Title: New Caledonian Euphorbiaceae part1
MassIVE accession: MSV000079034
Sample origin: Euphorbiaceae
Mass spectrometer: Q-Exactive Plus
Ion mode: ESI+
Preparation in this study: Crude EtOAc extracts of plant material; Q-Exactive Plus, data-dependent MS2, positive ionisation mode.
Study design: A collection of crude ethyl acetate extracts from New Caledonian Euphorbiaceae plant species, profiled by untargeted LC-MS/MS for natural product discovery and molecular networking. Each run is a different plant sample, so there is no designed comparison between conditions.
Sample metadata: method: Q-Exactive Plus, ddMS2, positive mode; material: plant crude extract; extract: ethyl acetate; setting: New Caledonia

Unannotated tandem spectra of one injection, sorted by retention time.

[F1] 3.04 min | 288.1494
m/e  intensity
195.0913  1000
288.1489  717
94.0652  101
196.0945  54

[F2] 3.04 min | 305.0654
m/e  intensity
243.0647  1000
305.0648  352
287.0543  304
259.0591  172
258.0524  129
215.0696  129
244.0680  79
246.0516  62
228.0413  62
290.0404  56
230.0567  39
273.0396  21

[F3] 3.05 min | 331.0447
m/e  intensity
299.0181  1000
331.0441  542
316.0208  530
271.0233  156
300.0227  97
317.0249  37
315.0118  33

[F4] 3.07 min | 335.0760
m/e  intensity
273.0751  1000
335.0753  606
320.0521  493
260.0672  489
258.0518  385
243.0282  287
302.0417  275
288.0621  262
305.0284  237
273.0393  235
276.0622  192
317.0650  157
245.0437  146
274.0461  124

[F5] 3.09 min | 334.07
m/e  intensity
273.0752  1000
260.0674  539
320.0520  527
258.0519  353
302.0419  329
319.0441  312
243.0283  310
291.0499  300
288.0619  275
305.0284  250
273.0393  244
276.0624  182
317.0656  169
245.0437  149

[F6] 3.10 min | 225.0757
m/e  intensity
207.0648  1000
225.0752  345
151.0750  141
205.0491  138
179.0699  112
208.0681  67
153.0181  62
183.0644  55
192.0411  53
171.0283  53
177.0542  31
164.0467  26
155.9745  24
81.0340  21

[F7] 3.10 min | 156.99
m/e  intensity
115.9641  1000
125.0024  757
106.9921  606
74.9380  335
97.0078  249
133.9745  199
126.9554  146
53.9397  107
78.9973  101
92.9483  99
110.0715  85
133.9498  78
72.9376  70
113.9638  58

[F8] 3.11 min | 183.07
m/e  intensity
113.9637  1000
155.9745  581
165.0544  421
132.9586  320
177.9564  241
131.9741  231
137.0594  221
72.9376  180
102.9481  172
137.9641  170
114.9479  159
141.9585  153
97.9690  133
141.0545  105

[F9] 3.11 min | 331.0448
m/e  intensity
299.0180  1000
331.0442  584
316.0206  520
271.0236  153
300.0225  89
315.0126  71
300.9941  21

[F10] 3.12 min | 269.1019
m/e  intensity
223.0960  1000
209.0805  651
205.0860  439
251.0907  439
233.0805  327
74.0968  248
114.0913  149
191.0697  148
195.0918  133
224.0990  77
93.0701  67
221.0804  65
81.0703  59
67.0546  56

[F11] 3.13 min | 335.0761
m/e  intensity
273.0752  1000
64.0941  596
335.0754  561
260.0670  480
320.0526  441
243.0283  312
302.0420  286
288.0622  278
273.0394  276
258.0525  258
276.0623  190
305.0284  164
317.0665  94
289.0683  85

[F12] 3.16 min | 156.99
m/e  intensity
115.9640  1000
125.0024  692
106.9921  509
74.9380  317
97.0078  223
133.9744  211
126.9553  130
92.9484  111
53.9397  98
78.9974  97
110.0714  69
133.9501  59
113.9637  54
72.9377  52

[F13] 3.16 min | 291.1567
m/e  intensity
291.1563  1000
135.0804  106
273.0756  76
135.1171  74
81.0701  70
131.0859  67
147.0801  62
63.0228  58
61.9678  56
95.0861  55
148.9705  51
249.7588  48

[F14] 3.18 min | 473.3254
m/e  intensity
217.1220  1000
231.1373  251
114.0914  221
218.1253  76
159.0805  76
189.1630  68
199.1109  65
109.1011  37
203.1430  37
235.1318  35
213.1271  32
175.1120  31
228.1593  30
133.1015  29

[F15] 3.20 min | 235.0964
m/e  intensity
217.0856  1000
235.0962  997
189.0906  611
220.0724  598
193.0858  336
174.0673  188
205.0495  177
161.0957  127
175.0747  120
202.0621  84
218.0889  49
161.0596  47
57.0705  44
165.0907  43

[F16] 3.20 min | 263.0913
m/e  intensity
235.0962  1000
217.0857  422
189.0905  182
220.0727  174
193.0859  125
236.0985  54
175.0753  36
161.0960  32
218.0894  29
174.0681  27

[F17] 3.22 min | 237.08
m/e  intensity
213.9222  1000
222.0517  731
183.9118  658
55.9351  601
64.0530  407
169.9326  355
176.0467  345
201.9215  326
207.0284  308
203.9382  301
204.0416  297
191.0344  249
193.0482  217
235.0750  131

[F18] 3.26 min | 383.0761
m/e  intensity
383.0758  1000
191.0334  564
179.0335  466
64.0197  184
368.0512  146
192.0410  137
177.0539  125
163.0386  104
68.9976  77
97.1015  66
114.0913  65
125.0962  52
205.0489  52
149.0230  28

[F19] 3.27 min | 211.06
m/e  intensity
183.0649  1000
165.0544  682
151.0387  535
211.0596  182
193.0493  154
196.0362  92
135.0437  84
197.0441  77
109.0284  73
184.0682  59
107.0493  54
163.0383  45
166.0579  42
109.0649  40

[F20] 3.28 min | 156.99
m/e  intensity
115.9641  1000
125.0025  676
106.9921  529
74.9380  302
133.9744  212
97.0078  211
126.9552  120
92.9484  107
78.9974  92
53.9397  80
133.9499  56
110.0713  55
72.9376  52
113.9636  45

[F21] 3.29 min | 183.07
m/e  intensity
113.9638  1000
165.0544  742
151.0388  706
155.9745  618
177.9560  303
132.9586  273
131.9742  244
114.9483  199
102.9485  191
141.9583  152
72.9375  149
137.9645  144
109.0287  134
96.9379  83

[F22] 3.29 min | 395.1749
m/e  intensity
98.0966  1000
311.1166  508
182.1537  161
312.1189  41
99.0998  31
395.1742  24
294.0915  22

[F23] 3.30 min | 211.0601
m/e  intensity
183.0649  1000
165.0544  812
151.0387  640
184.0684  206
211.0600  196
193.0494  158
166.0579  138
135.0440  129
109.0285  91
196.0367  89
152.0421  80
163.0387  78
107.0493  75
150.0310  52

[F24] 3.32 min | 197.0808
m/e  intensity
182.0571  1000
197.0805  160
152.0463  104
179.0701  63
183.0607  47
151.0753  29
167.0337  24
174.9847  24
179.1065  22

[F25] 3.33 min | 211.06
m/e  intensity
183.0648  1000
165.0542  685
151.0387  508
193.0858  404
193.0494  181
211.0601  179
169.0863  142
165.0914  118
135.0443  56
196.0368  49
105.0701  38
137.0601  34
167.0709  34
109.0651  27

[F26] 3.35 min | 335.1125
m/e  intensity
153.0543  1000
181.0492  885
167.0702  291
151.0389  260
107.0495  222
125.0600  156
123.0437  48
168.0733  47
107.0856  41
288.0630  40
183.0650  39
303.0851  38
133.1014  35
81.0701  30

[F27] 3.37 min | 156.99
m/e  intensity
115.9641  1000
125.0025  635
106.9921  504
74.9380  332
133.9745  216
97.0078  186
92.9484  111
126.9553  111
78.9974  82
53.9397  76
72.9376  55
110.0714  52
133.9500  48
114.9652  47

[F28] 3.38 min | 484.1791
m/e  intensity
365.1213  1000
484.1772  931
423.1633  811
424.1585  229
114.0915  109
221.0776  106
381.1162  80
347.1081  72
437.1808  69
366.1247  67
388.9950  54
286.2530  50

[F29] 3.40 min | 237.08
m/e  intensity
213.9223  1000
207.0284  980
222.0517  890
176.0467  806
183.9117  650
191.0337  621
55.9350  514
201.9226  468
204.0415  443
169.9326  320
193.0499  257
203.9382  243
221.0439  235
178.0619  142

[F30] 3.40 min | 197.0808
m/e  intensity
182.0571  1000
179.0700  468
197.0805  454
151.0751  232
179.1064  155
152.0466  113
174.9846  111
90.9480  95
155.0701  45
61.0111  42
118.9247  41
72.9376  37
133.1012  36
55.9349  32

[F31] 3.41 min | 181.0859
m/e  intensity
181.0856  1000
163.0749  122
121.0647  105
153.0907  93
83.0494  90
135.0802  89
93.0702  69
174.9844  50
107.0858  44
116.9718  43
139.0752  36
95.0857  34
125.0960  34
149.0593  33

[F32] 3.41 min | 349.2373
m/e  intensity
349.2368  1000
133.1010  276
109.1013  185
107.0858  178
119.0856  160
313.2159  156
95.0859  155
121.1012  152
147.1166  137
135.1166  113
159.1165  110
153.0907  101
173.1321  98
93.0700  98

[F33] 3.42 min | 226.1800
m/e  intensity
180.1743  1000
83.0859  760
95.0859  572
81.0703  554
163.1479  550
97.1014  545
121.1011  451
107.0857  377
64.0474  316
226.1797  299
69.0705  289
55.0549  266
67.0548  238
111.0807  228

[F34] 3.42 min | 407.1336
m/e  intensity
181.0493  1000
211.0598  373
183.0650  278
193.0493  67
165.0543  46
63.9859  42
182.0524  36
151.0390  35
221.0440  30
179.0339  27
197.0805  25
212.0646  23
155.0699  20

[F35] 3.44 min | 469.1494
m/e  intensity
299.0908  1000
64.0439  607
123.0436  190
231.0653  171
314.0770  79
358.0991  74
114.0910  74
329.1004  71
300.0936  66
85.0512  44
227.9122  41
83.9849  38

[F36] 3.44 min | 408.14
m/e  intensity
181.0492  1000
211.0598  401
183.0650  294
182.0526  169
193.0495  80
212.0635  80
184.0681  45
151.0388  41
165.0540  36
179.0702  22
179.0336  22

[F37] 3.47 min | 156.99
m/e  intensity
115.9641  1000
125.0024  659
106.9921  487
74.9380  289
97.0078  196
133.9744  192
126.9553  97
92.9483  93
78.9974  89
53.9397  71
110.0713  59
72.9376  52
133.9501  49
113.9636  46

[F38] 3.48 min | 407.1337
m/e  intensity
181.0492  1000
211.0596  565
183.0649  329
114.0916  116
137.0591  64
193.0491  63
165.0550  63
360.3052  40
192.9718  36
356.8159  33
165.9456  32

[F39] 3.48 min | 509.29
m/e  intensity
509.2870  1000
114.0913  162
228.1591  31
96.0812  29
209.1641  24
386.2060  17
387.1916  9
115.0947  9
233.1172  8
245.1853  8
463.2876  8
275.2673  7

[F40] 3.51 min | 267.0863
m/e  intensity
237.0390  1000
267.0858  927
252.0624  363
219.0286  288
206.0570  134
223.0598  127
221.0440  109
188.0463  88
251.0546  69
238.0421  58
191.0333  55
216.0419  51
205.0493  47
234.0516  35

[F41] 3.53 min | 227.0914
m/e  intensity
209.0806  1000
227.0910  668
194.0572  526
212.0677  491
177.0544  333
149.0596  235
197.0442  232
148.0517  122
121.0647  120
185.0808  72
170.0574  70
210.0841  67
176.0464  63
181.0859  48

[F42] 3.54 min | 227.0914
m/e  intensity
209.0807  1000
194.0573  669
227.0912  654
212.0678  557
177.0545  396
149.0597  300
197.0443  296
210.0840  283
148.0518  178
195.0607  159
213.0713  137
121.0649  132
185.0807  121
170.0573  105

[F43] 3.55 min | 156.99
m/e  intensity
115.9642  1000
125.0025  572
106.9921  417
74.9380  301
133.9745  209
97.0079  175
92.9484  110
126.9555  76
78.9975  74
53.9398  57
72.9377  54
133.9500  49
110.0714  46
113.9640  44

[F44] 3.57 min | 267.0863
m/e  intensity
237.0389  1000
267.0859  894
252.0623  366
219.0285  298
223.0595  143
206.0569  136
221.0439  109
188.0464  76
238.0421  70
216.0417  67
245.0466  54
251.0544  53
191.0332  48
205.0491  44

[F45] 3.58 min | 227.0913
m/e  intensity
209.0805  1000
227.0909  767
212.0676  541
194.0571  526
177.0544  367
149.0594  268
197.0442  264
148.0517  144
170.0571  137
121.0651  107
185.0806  101
210.0843  83
181.0852  71
176.0461  65

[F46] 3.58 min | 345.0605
m/e  intensity
313.0337  1000
330.0364  949
345.0599  743
314.0384  130
285.0388  130
315.0128  130
331.0398  81
329.0286  72
301.0334  39
312.0265  29
302.0388  22
286.0104  20
286.0456  20

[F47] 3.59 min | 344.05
m/e  intensity
313.0337  1000
330.0364  942
329.0287  180
285.0389  117
301.0339  117
315.0129  116
344.0521  102
286.0108  90
269.0077  53
314.0415  49
273.0390  38
297.0024  33
312.0257  31
270.0147  25

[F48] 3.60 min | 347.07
m/e  intensity
314.0372  1000
331.0398  962
315.0403  330
332.0418  264
347.0654  239
286.0421  135
316.0151  134
313.0324  116
330.0346  97
287.0455  42
317.0191  39
285.0383  30
302.0378  24
316.0459  20

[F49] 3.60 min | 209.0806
m/e  intensity
191.0700  1000
209.0806  614
161.0594  221
203.9382  214
179.0700  127
185.9274  86
167.0703  65
192.0734  64
105.0698  53
135.0802  44
149.0596  40
117.9594  36
186.9276  34
103.0544  31

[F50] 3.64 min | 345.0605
m/e  intensity
313.0337  1000
330.0364  881
345.0600  690
314.0391  132
285.0387  126
315.0128  111
331.0402  84
329.0285  72
301.0341  30
312.0258  27
286.0107  24
286.0454  22

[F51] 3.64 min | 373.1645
m/e  intensity
137.0595  1000
151.0752  518
253.1216  474
189.0907  433
285.1117  383
253.0859  319
157.0647  316
221.0955  231
221.0600  224
225.0905  200
267.1007  182
129.0697  116
161.0955  84
163.0751  81

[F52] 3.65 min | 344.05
m/e  intensity
313.0337  1000
330.0365  907
329.0285  184
301.0340  120
344.0517  112
286.0112  107
315.0127  106
285.0386  102
269.0075  71
314.0414  57
273.0388  46
312.0265  44
297.0021  30
270.0139  24

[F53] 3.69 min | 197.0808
m/e  intensity
197.0806  1000
179.0700  443
155.0700  161
182.0571  144
154.0622  123
151.0750  122
169.0859  86
136.0516  76
179.1059  49
174.9855  43
137.0594  39
123.0802  31
152.0467  30
118.9247  28

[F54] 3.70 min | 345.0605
m/e  intensity
313.0339  1000
330.0365  899
345.0602  700
314.0387  137
315.0131  114
285.0391  112
329.0297  84
331.0406  81
301.0354  41
312.0265  20

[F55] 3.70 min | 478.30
m/e  intensity
478.3007  1000
462.2736  598
463.2774  302
239.1043  118
464.2799  35
240.1072  32

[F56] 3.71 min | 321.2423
m/e  intensity
285.2211  1000
173.1321  514
109.1013  506
267.2096  469
95.0858  349
159.1169  316
131.0854  271
135.1165  266
83.0859  266
209.0810  264
303.1586  257
127.1120  238
107.0857  228
145.1013  226

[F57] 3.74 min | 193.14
m/e  intensity
119.0492  1000
120.0524  154
193.1414  115
100.0759  75
72.0449  40

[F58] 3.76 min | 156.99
m/e  intensity
115.9641  1000
125.0024  642
106.9921  477
74.9380  356
133.9745  224
97.0078  213
92.9484  114
126.9554  105
78.9974  85
53.9397  70
110.0716  58
133.9499  51
72.9376  50
113.9638  47

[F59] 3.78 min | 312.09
m/e  intensity
261.0417  1000
289.0732  433
225.0201  196
243.0305  159
98.0967  152
187.0058  116
271.0622  106
245.0465  44
262.0432  35
72.9377  26
194.0452  23
175.0415  22
264.8705  22
170.9745  21

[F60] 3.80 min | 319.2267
m/e  intensity
189.1273  1000
171.1165  473
131.0854  312
133.1012  224
161.1326  152
129.0699  151
119.0857  135
67.0547  115
143.0858  111
283.2062  98
145.1012  75
319.2266  71
190.1308  70
93.0702  55
